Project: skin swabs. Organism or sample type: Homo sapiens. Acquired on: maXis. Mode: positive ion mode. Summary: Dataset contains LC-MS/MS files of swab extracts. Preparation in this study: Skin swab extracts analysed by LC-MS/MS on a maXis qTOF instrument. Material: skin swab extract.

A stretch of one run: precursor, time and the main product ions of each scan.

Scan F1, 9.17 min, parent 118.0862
{"data": [[117.960, 16], [118.087, 100]]}

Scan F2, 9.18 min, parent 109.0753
{"data": [[82.066, 89], [109.077, 100]]}

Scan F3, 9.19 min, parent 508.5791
{"data": [[140.069, 6], [271.272, 6], [284.331, 8], [298.052, 5], [302.124, 5], [303.028, 7], [327.817, 5], [447.344, 4], [472.836, 4], [508.582, 100]]}

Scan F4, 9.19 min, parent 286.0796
{"data": [[194.868, 10], [196.971, 8], [197.892, 10], [220.864, 9], [228.120, 100], [233.902, 9], [243.981, 11], [261.900, 11], [267.222, 15], [286.080, 9]]}

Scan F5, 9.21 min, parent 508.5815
{"data": [[165.170, 5], [256.308, 6], [284.336, 5], [297.814, 5], [316.793, 5], [419.691, 4], [419.832, 5], [467.331, 6], [506.567, 13], [508.582, 100]]}

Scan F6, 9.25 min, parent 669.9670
{"data": [[115.112, 2], [133.088, 3], [214.155, 2], [243.177, 3], [311.210, 2], [505.332, 3], [666.992, 4], [667.489, 7], [667.998, 3], [669.966, 100]]}

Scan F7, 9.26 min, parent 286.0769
{"data": [[102.087, 14], [215.887, 10], [217.120, 10], [222.876, 9], [228.120, 100], [233.894, 14], [244.071, 12], [256.893, 11], [261.886, 9], [284.329, 11]]}

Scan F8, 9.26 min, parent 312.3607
{"data": [[143.960, 10], [146.912, 8], [228.145, 11], [229.146, 8], [251.001, 10], [255.204, 8], [271.981, 8], [294.260, 8], [305.086, 9], [312.365, 100]]}

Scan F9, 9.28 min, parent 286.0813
{"data": [[126.085, 11], [164.160, 13], [173.153, 9], [174.861, 12], [227.090, 12], [228.121, 100], [238.885, 9], [261.898, 13], [284.149, 12], [284.304, 18]]}

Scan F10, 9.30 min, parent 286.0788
{"data": [[202.096, 12], [215.888, 12], [217.885, 10], [228.122, 100], [229.129, 16], [243.888, 23], [245.880, 12], [279.908, 22], [281.908, 13], [284.296, 16]]}

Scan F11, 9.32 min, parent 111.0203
{"data": [[110.070, 100], [111.023, 33], [111.057, 33], [111.091, 40]]}

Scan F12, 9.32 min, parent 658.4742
{"data": [[115.115, 100], [117.088, 31], [173.153, 89], [174.160, 30], [175.132, 32], [228.121, 34], [233.177, 26], [243.175, 38], [445.346, 26], [545.356, 25]]}

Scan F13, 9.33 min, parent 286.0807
{"data": [[84.050, 20], [116.969, 24], [124.087, 21], [222.865, 33], [228.120, 100], [229.128, 24], [243.883, 41], [258.914, 27], [279.911, 20], [284.332, 26]]}

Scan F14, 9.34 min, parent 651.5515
{"data": [[115.111, 3], [118.102, 3], [175.129, 2], [233.180, 3], [617.520, 3], [647.790, 3], [648.748, 2], [649.460, 2], [649.747, 3], [651.552, 100]]}

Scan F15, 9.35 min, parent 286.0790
{"data": [[160.087, 11], [205.865, 12], [215.889, 11], [217.886, 9], [228.120, 100], [230.872, 13], [242.978, 9], [258.920, 9], [263.896, 9], [284.331, 11]]}

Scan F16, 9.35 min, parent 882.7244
{"data": [[145.120, 99], [146.126, 39], [217.184, 32], [289.245, 53], [290.241, 49], [361.302, 32], [433.362, 61], [803.578, 28], [865.699, 50], [882.724, 100]]}

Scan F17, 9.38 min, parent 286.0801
{"data": [[80.949, 14], [165.121, 14], [212.882, 10], [215.912, 18], [228.120, 100], [229.120, 13], [233.893, 10], [261.901, 22], [262.895, 18], [269.049, 15]]}

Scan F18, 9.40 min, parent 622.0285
{"data": [[228.120, 12], [247.934, 8], [281.905, 8], [363.272, 8], [418.974, 8], [467.207, 10], [540.007, 12], [564.608, 10], [565.627, 10], [622.028, 100]]}

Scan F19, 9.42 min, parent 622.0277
{"data": [[97.068, 10], [166.929, 9], [210.927, 11], [223.942, 8], [228.124, 25], [229.930, 8], [269.930, 11], [539.763, 10], [558.020, 12], [622.031, 100]]}

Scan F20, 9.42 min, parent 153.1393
{"data": [[133.928, 18], [153.141, 100]]}

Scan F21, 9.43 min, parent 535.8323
{"data": [[228.122, 41], [282.277, 100], [290.800, 44], [318.787, 39], [363.792, 64], [363.815, 58], [381.794, 51], [406.804, 40], [471.802, 54], [489.804, 65]]}

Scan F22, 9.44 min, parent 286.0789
{"data": [[82.945, 13], [115.962, 8], [194.880, 15], [215.880, 8], [228.123, 100], [229.125, 25], [263.891, 19], [267.239, 10], [269.124, 11], [286.080, 10]]}

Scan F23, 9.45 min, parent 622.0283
{"data": [[80.947, 11], [228.120, 40], [267.922, 10], [370.310, 12], [471.794, 14], [540.007, 19], [540.956, 10], [563.088, 11], [619.615, 10], [622.023, 100]]}

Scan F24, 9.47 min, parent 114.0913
{"data": [[96.080, 21], [114.092, 100]]}

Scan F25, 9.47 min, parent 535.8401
{"data": [[198.064, 49], [273.794, 52], [299.310, 58], [318.792, 77], [381.802, 50], [408.787, 59], [408.853, 48], [453.783, 47], [471.791, 63], [489.811, 100]]}

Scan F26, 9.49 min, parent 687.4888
{"data": [[115.113, 48], [117.092, 48], [173.153, 100], [214.157, 44], [228.118, 25], [231.194, 31], [347.279, 23], [387.279, 33], [659.467, 26], [685.423, 28]]}

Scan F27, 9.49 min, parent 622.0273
{"data": [[185.950, 17], [228.124, 50], [248.091, 19], [276.805, 18], [333.948, 18], [541.709, 15], [559.534, 16], [580.330, 17], [619.698, 15], [622.031, 100]]}

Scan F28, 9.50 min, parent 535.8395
{"data": [[282.282, 22], [283.287, 14], [316.796, 15], [318.793, 19], [363.796, 29], [408.797, 24], [409.800, 16], [471.792, 60], [489.810, 100], [517.963, 15]]}

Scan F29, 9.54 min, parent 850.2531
{"data": [[223.066, 37], [281.050, 44], [299.062, 41], [341.015, 35], [355.071, 100], [357.067, 30], [371.103, 55], [372.103, 22], [445.119, 25], [808.005, 25]]}

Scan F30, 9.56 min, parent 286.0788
{"data": [[174.867, 13], [215.956, 11], [217.881, 22], [222.880, 13], [228.121, 100], [229.123, 13], [244.886, 16], [257.913, 12], [261.885, 15], [279.903, 13]]}
